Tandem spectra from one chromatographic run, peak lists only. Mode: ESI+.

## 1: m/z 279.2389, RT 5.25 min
67.059,817;
79.060,665;
81.074,3200;
91.058,616;
93.074,1478;
95.089,4375;
96.093,638;
107.090,1213;
109.105,2361;
121.106,680;
131.088,863;
135.121,1007;
149.137,806;
177.015,2844;
193.976,2578;
201.050,3925;
219.060,2082;
235.003,9999

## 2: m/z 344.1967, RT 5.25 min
81.075,666;
93.075,407;
95.089,484;
105.073,355;
139.024,1187;
151.117,334;
154.163,569;
155.148,972;
219.142,539;
222.187,3742;
223.176,743;
239.149,9999;
240.152,1614;
240.200,814;
241.146,444;
258.151,525;
280.175,514;
284.172,774

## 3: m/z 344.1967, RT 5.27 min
79.059,430;
81.075,782;
88.044,342;
95.090,893;
107.091,599;
121.105,481;
139.024,1141;
155.146,896;
222.188,2566;
223.172,784;
237.134,492;
239.149,9999;
240.150,1049;
240.200,637;
241.147,771;
280.175,358;
284.169,551;
298.187,575

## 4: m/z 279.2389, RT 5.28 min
67.059,1033;
79.057,615;
81.075,1766;
93.073,959;
95.090,2054;
105.074,920;
107.090,829;
109.105,1016;
135.121,626;
147.122,705;
150.006,767;
177.017,4091;
193.974,3459;
196.008,1185;
201.050,4553;
219.059,5361;
235.002,9999;
236.009,1157

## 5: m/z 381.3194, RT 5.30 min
135.084,2192;
145.105,815;
147.083,850;
149.099,1898;
151.079,6098;
159.121,870;
163.079,5380;
164.081,829;
165.094,1337;
175.115,1650;
247.207,1877;
257.194,1726;
275.204,4038;
292.229,3586;
346.276,9999;
347.278,2169;
363.302,9979;
364.306,2121

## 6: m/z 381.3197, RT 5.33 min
72.085,926;
135.084,1991;
147.084,884;
149.099,1616;
151.079,6308;
163.079,5776;
164.078,868;
165.094,1459;
175.115,1457;
177.095,1024;
247.209,2063;
257.193,1557;
275.203,4306;
292.230,3213;
346.276,9999;
347.280,2536;
363.303,9340;
364.306,2225

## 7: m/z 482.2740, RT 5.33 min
86.100,1439;
132.084,1124;
158.100,2561;
160.079,1598;
162.116,1230;
169.136,1726;
176.110,9999;
177.112,1276;
188.146,3176;
241.157,1758;
245.167,2159;
279.172,1195;
289.193,8583;
290.197,1515;
317.184,1977;
335.192,6367;
353.203,5185;
354.205,901

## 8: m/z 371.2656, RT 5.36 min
105.074,2738;
107.089,4112;
119.089,4166;
133.105,4229;
135.120,2549;
145.105,5190;
147.121,5920;
157.106,2528;
159.120,5953;
161.136,2807;
173.134,2339;
185.137,3115;
211.152,4117;
213.167,2843;
247.172,5269;
261.188,3537;
353.249,6895;
355.265,9999

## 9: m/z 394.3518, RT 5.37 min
100.080,9999;
105.072,1613;
107.089,2741;
119.088,2365;
133.105,2106;
135.120,1435;
145.104,3378;
147.120,4500;
148.123,1592;
159.120,2206;
161.136,3653;
171.152,1432;
207.142,2064;
213.167,1550;
231.179,1595;
278.251,3894;
355.265,3679;
356.268,7272

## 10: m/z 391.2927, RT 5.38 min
105.074,1949;
107.090,2486;
119.089,3144;
121.105,1872;
133.105,3366;
145.105,3127;
147.120,6152;
157.105,1999;
159.120,3728;
161.136,5458;
207.141,2790;
213.167,3327;
231.177,2250;
247.172,1874;
353.249,2259;
355.266,9999;
356.268,2546;
373.276,1955

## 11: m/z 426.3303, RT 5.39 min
107.090,719;
133.104,653;
145.105,743;
147.121,1387;
159.121,1069;
161.136,1138;
211.151,662;
213.167,892;
245.157,789;
247.171,1348;
261.188,831;
337.255,735;
353.250,734;
355.266,9999;
356.269,2505;
371.261,1235;
373.276,4489;
374.279,1055

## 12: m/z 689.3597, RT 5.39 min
126.026,831;
146.064,994;
174.058,616;
192.068,1467;
199.150,338;
208.067,612;
209.136,428;
213.166,390;
227.146,726;
281.007,751;
319.245,987;
337.255,3911;
338.258,1198;
355.264,330;
462.269,9999;
463.272,3049;
464.271,716;
653.328,496

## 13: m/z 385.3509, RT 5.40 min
72.085,1180;
95.090,1561;
119.088,1079;
121.104,954;
133.104,1376;
147.122,858;
157.103,1666;
159.124,944;
185.135,903;
332.302,773;
350.307,9999;
351.315,2219;
353.250,1626;
367.334,6674;
368.333,1160;
371.259,1160;
383.244,3418;
385.347,949

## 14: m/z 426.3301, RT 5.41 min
145.104,395;
147.120,376;
159.121,515;
161.136,412;
199.151,387;
213.166,762;
227.181,377;
245.156,760;
247.172,477;
259.173,316;
261.187,346;
273.187,334;
337.256,455;
355.265,9999;
356.269,2452;
373.276,1474;
374.278,329;
411.223,412

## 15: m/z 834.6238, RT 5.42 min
245.156,101;
337.255,287;
355.265,8891;
356.269,2292;
357.272,307;
373.276,9999;
374.279,2683;
375.282,358;
391.286,992;
392.290,243;
426.323,3401;
427.326,879;
428.329,140;
431.279,936;
799.576,127;
817.586,326;
818.586,188

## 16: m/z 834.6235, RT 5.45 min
337.255,278;
355.265,8803;
356.269,2092;
357.273,317;
371.264,139;
373.276,9999;
374.279,2741;
375.283,297;
391.286,931;
392.291,234;
426.324,3029;
427.327,906;
428.330,156;
429.267,119;
431.279,790;
817.582,274;
818.588,154

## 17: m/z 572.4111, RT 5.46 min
99.087,165;
103.079,1254;
117.094,774;
131.074,9999;
132.078,906;
161.120,196;
175.135,593;
189.115,649;
217.123,175;
233.178,303;
247.157,317;
260.041,253;
305.197,274;
327.118,297;
355.271,156;
471.275,159;
492.338,230;
505.336,1976

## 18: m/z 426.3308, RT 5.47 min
119.090,749;
133.105,564;
135.083,539;
135.120,553;
145.105,860;
147.120,817;
159.120,720;
161.137,544;
199.150,643;
213.167,1119;
245.157,736;
247.168,580;
261.192,497;
337.256,871;
355.266,9999;
356.270,2553;
373.276,1634;
374.278,569

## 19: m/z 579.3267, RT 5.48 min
176.110,118;
263.140,124;
289.193,401;
317.190,180;
505.336,2973;
506.339,821;
507.342,143;
577.357,9999

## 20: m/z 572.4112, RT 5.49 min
59.055,115;
99.083,107;
103.079,1708;
104.083,125;
117.094,735;
131.074,9999;
132.077,864;
133.079,151;
171.104,144;
175.135,465;
189.115,832;
219.161,101;
233.178,134;
247.156,285;
444.243,103;
471.277,115;
505.335,2095

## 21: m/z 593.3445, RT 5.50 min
124.079,732;
164.073,135;
180.105,9999;
181.108,1229;
238.089,219;
301.158,149;
303.172,6537;
304.176,1324;
305.177,134;
323.180,138;
337.254,126;
343.167,1806;
344.173,997;
345.177,202;
462.272,184;
468.249,1319;
469.254,434;
591.328,115

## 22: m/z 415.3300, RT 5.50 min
85.033,3684;
105.073,1964;
109.104,1616;
121.105,1889;
131.090,1537;
133.105,2367;
145.105,3064;
147.120,2624;
159.120,2785;
161.137,1889;
173.136,1506;
199.150,2019;
213.167,1999;
216.106,2064;
227.182,2138;
397.312,9999;
398.317,1914;
413.311,1537

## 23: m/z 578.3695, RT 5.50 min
289.193,256;
505.335,9999;
506.339,2452;
507.341,393;
576.372,277

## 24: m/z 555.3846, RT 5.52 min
85.034,389;
103.079,2627;
117.095,851;
122.028,319;
130.055,256;
131.074,9999;
132.077,737;
144.104,363;
145.106,399;
164.042,254;
175.136,406;
189.118,565;
277.092,240;
324.231,411;
333.208,256;
335.223,271;
427.322,258;
455.314,856

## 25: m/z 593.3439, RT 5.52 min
124.080,418;
180.105,9999;
181.108,1148;
301.157,369;
303.172,4946;
304.176,860;
305.187,301;
343.168,923;
344.173,539;
345.180,240;
462.270,174;
468.250,556;
469.253,215;
470.265,501;
471.273,135

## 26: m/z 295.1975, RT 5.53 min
67.057,789;
79.059,626;
81.074,1468;
83.089,536;
93.075,496;
95.090,705;
107.090,1111;
123.048,9999;
124.052,620;
131.088,486;
133.102,476;
149.063,804;
151.116,1246;
154.078,864;
163.078,953;
174.094,1087;
203.115,1324;
232.141,923

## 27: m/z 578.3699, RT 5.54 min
289.194,170;
505.335,9999;
506.341,2374;
507.342,416

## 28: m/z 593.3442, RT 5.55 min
124.079,597;
180.105,9999;
181.108,1185;
303.173,5761;
304.176,1212;
305.185,189;
343.167,1080;
344.174,675;
345.180,183;
468.251,884;
469.254,276;
470.264,269

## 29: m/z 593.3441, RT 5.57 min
124.079,778;
164.074,138;
180.105,9999;
181.108,1150;
303.172,5327;
304.176,1063;
305.182,164;
343.167,1271;
344.174,827;
345.178,200;
468.250,799;
469.254,311;
470.264,155

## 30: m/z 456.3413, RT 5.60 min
85.033,9999;
95.090,1691;
107.089,1510;
121.104,3519;
133.105,1363;
135.120,3644;
144.105,3437;
147.120,1555;
149.099,7101;
149.137,1344;
159.120,1369;
161.137,1283;
189.130,2890;
259.208,1823;
277.219,7715;
278.221,1663;
361.238,2067;
379.250,2914

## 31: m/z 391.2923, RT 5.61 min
107.090,2944;
119.089,2920;
133.104,2712;
135.120,2311;
145.105,2219;
147.119,4570;
149.135,2171;
159.120,3139;
161.135,4602;
173.136,2636;
201.166,4377;
213.165,3230;
215.182,9999;
261.186,2140;
309.260,3674;
327.270,8134;
337.254,2427;
355.265,6581

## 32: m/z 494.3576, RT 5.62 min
85.034,4948;
119.089,952;
123.047,8097;
135.119,660;
137.064,836;
144.106,1717;
149.099,8483;
150.101,717;
175.113,729;
189.130,4330;
201.131,656;
203.144,1093;
305.249,2285;
333.244,9999;
334.246,2116;
435.273,2644;
436.277,959;
492.333,898

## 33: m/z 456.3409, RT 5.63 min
85.033,9999;
95.090,1131;
107.090,1661;
121.105,2194;
133.104,1612;
135.121,2812;
144.105,2537;
147.120,1498;
149.100,6781;
149.135,1778;
159.121,1141;
161.136,1919;
173.137,1173;
189.131,2034;
259.210,1180;
277.218,5288;
361.239,1299;
379.250,2338

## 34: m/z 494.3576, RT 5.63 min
85.033,5132;
119.089,882;
121.105,1111;
123.048,8457;
144.107,1368;
145.107,1456;
147.120,1153;
149.099,7388;
150.102,1350;
151.115,955;
161.134,1093;
189.130,3859;
203.147,1524;
255.173,914;
305.250,1465;
333.245,9999;
334.247,2475;
435.274,2548

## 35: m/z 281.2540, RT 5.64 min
79.058,900;
81.076,1467;
93.073,1437;
95.091,1758;
97.067,743;
105.074,779;
109.104,906;
119.090,682;
121.106,1171;
123.048,3950;
133.106,803;
135.120,1045;
147.119,881;
152.019,1557;
177.014,3713;
193.977,1467;
235.002,9999;
236.003,1214

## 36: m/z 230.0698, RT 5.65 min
115.058,495;
129.072,415;
130.033,2116;
147.029,465;
156.084,976;
158.063,3220;
169.055,3913;
170.062,705;
174.040,2026;
184.025,647;
184.079,546;
186.040,500;
197.086,556;
202.035,9999;
202.071,632;
203.039,837;
215.042,777;
230.066,9535

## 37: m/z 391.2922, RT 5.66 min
121.106,2199;
133.105,2961;
135.120,2080;
145.103,2824;
147.120,4733;
159.121,2248;
161.136,4028;
187.151,2101;
199.152,2912;
201.166,3047;
213.166,2683;
215.182,6078;
309.260,6523;
327.270,7006;
328.273,2134;
337.255,4541;
355.264,9999;
373.276,2844

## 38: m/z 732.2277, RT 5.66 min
345.146,144;
363.154,109;
563.142,9999;
564.147,4377;
565.144,1649;
566.146,366;
607.132,5668;
608.136,2827;
609.135,1056;
610.134,263;
688.226,298;
689.225,154;
732.217,729

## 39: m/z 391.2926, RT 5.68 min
119.088,2215;
133.105,3083;
135.120,1998;
145.105,2822;
147.120,5478;
159.120,4240;
161.135,4301;
187.151,2178;
199.151,3313;
201.167,2949;
213.166,3156;
215.182,4433;
309.260,5014;
327.270,6103;
337.254,4079;
355.265,9999;
356.268,2505;
373.276,2763

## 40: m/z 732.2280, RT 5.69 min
257.130,618;
329.152,808;
330.160,2123;
524.132,768;
563.142,9999;
564.146,4509;
565.155,5468;
566.157,1791;
605.116,2812;
605.243,896;
606.120,1549;
607.131,5786;
608.136,3078;
609.141,1116;
649.212,1545;
690.241,7206;
691.245,2883;
692.240,950

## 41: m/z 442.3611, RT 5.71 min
81.075,457;
85.033,9999;
86.037,475;
95.090,955;
97.106,534;
109.106,752;
121.104,499;
123.120,502;
133.105,571;
135.119,624;
144.105,2344;
145.106,424;
147.120,713;
149.100,1120;
149.136,564;
161.136,629;
189.130,485;
263.239,910

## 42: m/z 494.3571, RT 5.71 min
85.033,4372;
109.106,386;
123.048,9285;
124.051,907;
144.106,1379;
145.107,320;
149.062,472;
149.101,1675;
163.079,547;
165.094,1285;
189.130,888;
305.250,2723;
306.251,556;
333.244,9999;
334.247,3039;
351.255,400;
435.275,2186;
436.277,728

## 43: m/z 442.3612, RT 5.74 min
81.075,829;
85.033,9999;
95.089,1629;
97.105,695;
109.105,1525;
121.106,739;
133.105,985;
135.121,878;
144.105,2523;
145.105,940;
147.120,1263;
149.099,4819;
149.135,1099;
150.103,710;
159.119,692;
161.136,1007;
189.130,2590;
203.148,866

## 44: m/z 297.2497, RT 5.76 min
79.059,3003;
81.075,6923;
93.074,3977;
95.089,9999;
105.074,2123;
107.089,3444;
109.105,7753;
119.089,2115;
121.104,4021;
123.121,1877;
131.089,1938;
133.105,2802;
135.120,3737;
147.120,1972;
149.136,2044;
161.136,2561;
261.224,2176;
279.236,2805

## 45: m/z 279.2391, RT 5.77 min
79.059,3393;
81.075,7446;
91.058,3188;
93.074,5146;
95.089,9999;
105.073,2402;
107.089,4975;
109.105,6904;
119.089,3003;
121.105,4218;
133.105,2749;
135.120,3156;
145.104,2754;
147.121,3730;
149.138,2058;
161.137,2074;
177.015,2129;
235.002,4819

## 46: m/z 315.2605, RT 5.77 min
79.059,1929;
81.074,7109;
93.074,3523;
95.090,9999;
107.089,3596;
109.105,7944;
119.089,2477;
121.105,4377;
123.120,2942;
133.105,2536;
135.120,4675;
145.104,1946;
147.120,2622;
149.136,2130;
155.110,1903;
161.136,2856;
261.223,2195;
279.234,2243

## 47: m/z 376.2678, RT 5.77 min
119.090,1215;
133.104,1143;
135.121,983;
147.121,1431;
149.136,910;
161.136,1348;
201.167,933;
208.147,1941;
209.131,5449;
218.131,2558;
261.186,994;
275.178,2435;
292.205,9999;
293.190,5571;
302.189,9213;
303.193,2113;
357.280,2621;
358.251,988

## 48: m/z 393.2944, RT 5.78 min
145.104,109;
147.119,121;
159.120,159;
173.134,104;
208.149,113;
209.132,509;
218.131,106;
275.179,189;
292.204,1009;
293.190,788;
302.189,1181;
303.190,149;
337.256,216;
355.265,330;
358.249,160;
376.261,9999;
377.264,2320;
378.266,254

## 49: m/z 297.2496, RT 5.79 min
67.059,2654;
79.059,3657;
81.074,9355;
93.074,3657;
95.090,9999;
105.073,2024;
107.089,5014;
109.106,6923;
119.089,2478;
121.106,4025;
123.121,1865;
131.089,2049;
133.105,3178;
135.121,4416;
145.105,2148;
147.121,2372;
161.137,1981;
279.234,2239

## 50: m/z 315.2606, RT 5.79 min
67.060,2012;
79.059,2531;
81.075,7363;
93.074,3361;
95.090,9999;
107.090,3623;
109.105,8700;
119.090,2391;
121.105,4223;
123.120,2859;
133.104,2380;
135.121,3796;
145.105,1909;
147.121,2644;
149.136,2370;
155.110,2008;
161.135,1907;
261.223,2156

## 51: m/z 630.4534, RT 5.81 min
99.086,108;
103.079,1340;
115.078,105;
117.095,663;
118.098,122;
131.074,9999;
132.078,624;
161.120,101;
175.136,675;
189.116,920;
190.120,116;
219.161,116;
233.176,208;
247.157,529;
279.232,166;
305.198,213;
563.377,648;
613.419,205

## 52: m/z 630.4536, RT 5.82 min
59.055,116;
103.079,1799;
104.084,143;
117.095,862;
131.074,9999;
132.077,726;
175.136,633;
176.139,126;
189.116,1107;
190.119,118;
219.162,136;
233.179,141;
247.156,465;
305.199,193;
506.138,117;
563.377,1039;
613.415,174;
630.445,198

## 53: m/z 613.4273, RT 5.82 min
85.069,308;
99.083,170;
103.079,2405;
104.082,157;
116.078,160;
117.096,660;
131.074,9999;
132.078,1003;
162.059,773;
175.138,428;
189.115,659;
206.045,423;
208.063,182;
247.156,212;
305.192,210;
337.251,195;
462.270,593;
480.271,163

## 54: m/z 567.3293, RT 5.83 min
86.101,1052;
95.091,276;
116.074,1278;
170.101,247;
198.093,5566;
199.101,794;
226.089,9999;
227.092,1326;
229.161,832;
283.183,426;
311.177,522;
312.184,280;
339.172,1543;
340.169,321;
355.263,303;
371.219,229;
373.278,233;
565.357,260

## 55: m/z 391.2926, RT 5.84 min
107.090,952;
133.105,1023;
145.105,5927;
147.120,1715;
149.136,2125;
159.120,1457;
161.136,1017;
199.151,2168;
201.167,1784;
213.167,1788;
215.182,2143;
227.182,1112;
309.260,9999;
310.263,2469;
319.244,884;
337.255,2401;
355.265,5737;
356.268,1454

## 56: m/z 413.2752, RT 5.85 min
93.073,3666;
107.090,4361;
133.103,4071;
135.121,3967;
145.105,4204;
149.135,3633;
159.120,5607;
161.136,4250;
215.182,4483;
309.259,5248;
355.266,8103;
356.268,5370;
357.273,4801;
392.251,4912;
392.751,9999;
401.252,5752;
401.756,7881;
411.223,6513

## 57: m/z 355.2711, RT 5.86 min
109.105,1053;
119.089,942;
133.106,864;
135.120,875;
145.105,7763;
147.121,1503;
149.136,2829;
159.120,1174;
185.135,857;
187.151,890;
199.151,1905;
213.167,1666;
215.182,981;
227.182,875;
245.156,893;
309.260,9999;
310.263,1731;
337.254,1023

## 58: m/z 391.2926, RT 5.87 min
107.089,1153;
133.104,1241;
145.105,6108;
147.120,1791;
149.136,2472;
159.120,1581;
161.136,1163;
199.151,2481;
201.167,1998;
213.166,1882;
215.182,2353;
227.182,1297;
245.156,999;
309.260,9999;
310.263,2442;
337.255,2296;
355.265,5400;
356.268,1401

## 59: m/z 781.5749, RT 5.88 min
137.136,392;
243.213,418;
261.223,779;
293.250,9999;
294.253,1733;
309.260,4082;
310.264,972;
315.232,703;
333.242,427;
337.254,1583;
338.258,393;
355.265,7455;
356.268,1666;
373.275,9804;
374.279,2715;
375.280,380;
391.286,4897;
392.290,1267

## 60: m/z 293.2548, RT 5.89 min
67.059,4301;
79.058,1174;
81.074,8881;
93.074,3925;
95.090,9999;
105.074,1148;
107.089,2578;
109.106,5712;
119.088,1216;
121.105,2539;
123.120,1600;
131.089,1745;
133.104,2313;
135.121,2612;
149.099,1075;
149.137,1942;
163.154,1092;
173.135,1651

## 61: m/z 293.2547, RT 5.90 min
67.060,3186;
79.059,2441;
81.074,8617;
93.074,2300;
95.090,9999;
105.073,1122;
107.089,2359;
109.105,4777;
119.089,1150;
121.104,1548;
123.121,1241;
131.089,1881;
133.104,1268;
135.119,2120;
147.120,988;
149.136,1315;
163.151,1150;
173.137,1160

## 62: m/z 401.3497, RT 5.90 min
107.089,3064;
109.105,3330;
121.105,3381;
127.114,2468;
133.105,3803;
135.120,5659;
145.105,2549;
147.120,5595;
149.136,3613;
159.120,2851;
161.137,5971;
163.152,2837;
175.152,3835;
189.167,3061;
201.167,3762;
215.182,3447;
365.323,4321;
383.332,9999

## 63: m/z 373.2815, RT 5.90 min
105.073,1623;
119.089,1166;
133.105,2250;
145.104,5541;
147.120,9999;
148.124,1345;
157.104,1177;
159.120,1899;
161.137,2335;
197.135,1985;
199.151,3513;
201.166,1420;
211.151,1222;
213.166,2027;
307.245,2210;
325.255,5331;
335.235,1204;
353.246,1483

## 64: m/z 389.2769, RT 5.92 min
119.089,1172;
133.105,1438;
145.105,4648;
147.120,8700;
159.120,1893;
161.136,1921;
197.136,1289;
199.151,2983;
211.151,1568;
213.167,3098;
307.245,2527;
309.259,1931;
325.255,9999;
326.258,2095;
335.239,1975;
353.249,2954;
355.265,1279;
371.260,2206

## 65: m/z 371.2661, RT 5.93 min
105.074,1615;
119.090,1916;
133.104,1241;
145.104,5390;
147.120,9999;
159.120,2048;
171.121,1230;
193.050,1225;
197.135,1664;
199.150,3396;
211.150,1565;
213.167,2406;
243.139,1318;
307.245,2041;
325.255,7612;
326.258,1749;
335.239,1448;
353.249,1220

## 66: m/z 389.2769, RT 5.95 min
105.074,1644;
107.089,1894;
133.105,2029;
145.105,6352;
147.120,9999;
159.120,2514;
161.135,2346;
199.151,3962;
213.167,3005;
215.182,1776;
307.244,2871;
309.260,4626;
325.255,9594;
326.259,2261;
335.240,1734;
353.249,3095;
355.265,2355;
371.259,2012

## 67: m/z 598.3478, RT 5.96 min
146.063,9662;
147.067,1089;
162.058,8744;
163.062,937;
190.053,8197;
191.056,993;
208.063,9613;
209.067,1288;
227.148,453;
227.182,374;
245.156,621;
273.186,364;
319.243,469;
337.255,906;
355.264,9999;
356.268,2600;
357.274,487;
462.267,1113

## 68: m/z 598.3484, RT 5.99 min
146.063,9999;
147.066,994;
159.119,237;
162.058,2405;
163.061,238;
190.052,4587;
191.055,591;
199.151,237;
208.063,3493;
209.066,450;
213.164,207;
245.155,568;
337.255,685;
355.265,6591;
356.268,1842;
357.272,230;
373.273,288;
462.268,626

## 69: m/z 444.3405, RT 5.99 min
85.033,7587;
95.091,2141;
109.104,3361;
119.088,2193;
121.105,2634;
133.104,1927;
135.083,1787;
135.119,1847;
147.119,1554;
149.100,5233;
151.078,9999;
152.084,1587;
159.120,2060;
189.127,1673;
191.110,8516;
223.209,2268;
287.224,4521;
325.240,2341

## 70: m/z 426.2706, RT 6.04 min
95.088,373;
107.089,534;
109.105,525;
133.103,389;
135.120,406;
145.104,498;
147.121,389;
149.099,679;
151.079,612;
155.015,557;
171.123,364;
189.131,377;
211.209,471;
254.251,1434;
255.253,413;
285.245,9999;
286.248,2008;
411.329,369

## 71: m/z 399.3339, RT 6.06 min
95.090,1689;
107.090,1774;
109.105,1899;
121.105,2353;
127.115,1885;
133.106,1700;
135.121,1725;
145.104,1892;
147.121,2673;
159.121,2544;
161.136,1907;
173.135,1521;
187.151,1609;
215.183,1549;
231.179,1532;
295.245,1839;
381.318,9999;
382.322,2029

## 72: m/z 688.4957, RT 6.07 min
59.055,125;
103.079,1229;
115.080,200;
117.095,1033;
131.074,9999;
132.077,840;
161.121,116;
175.136,888;
189.115,1227;
190.118,206;
219.162,112;
233.178,210;
247.157,640;
248.158,113;
305.200,392;
363.240,141;
621.419,804;
671.465,137

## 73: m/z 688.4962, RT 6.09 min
103.079,1190;
115.080,113;
117.095,826;
131.074,9999;
132.077,701;
157.127,101;
175.137,690;
189.116,1343;
190.119,135;
219.163,140;
233.180,206;
247.157,547;
251.190,109;
305.199,250;
621.418,751;
671.457,191

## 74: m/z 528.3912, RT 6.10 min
86.100,321;
107.089,239;
109.107,260;
116.074,188;
135.121,200;
142.030,9999;
143.033,291;
147.120,257;
149.137,257;
184.079,8730;
185.082,1811;
186.087,205;
203.186,295;
269.168,4223;
270.169,1300;
297.162,1483;
298.166,664;
466.260,180

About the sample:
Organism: Mus musculus
Mass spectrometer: impact
Health: healthy
Method: LC-MS C18 positive ESI, maXis Impact
Infection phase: post
Latitude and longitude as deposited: 32.84 N, 117.26 W
Treatment: uninfected control
Extract: 50% methanol
Material: feces
Time: day 49 post-infection
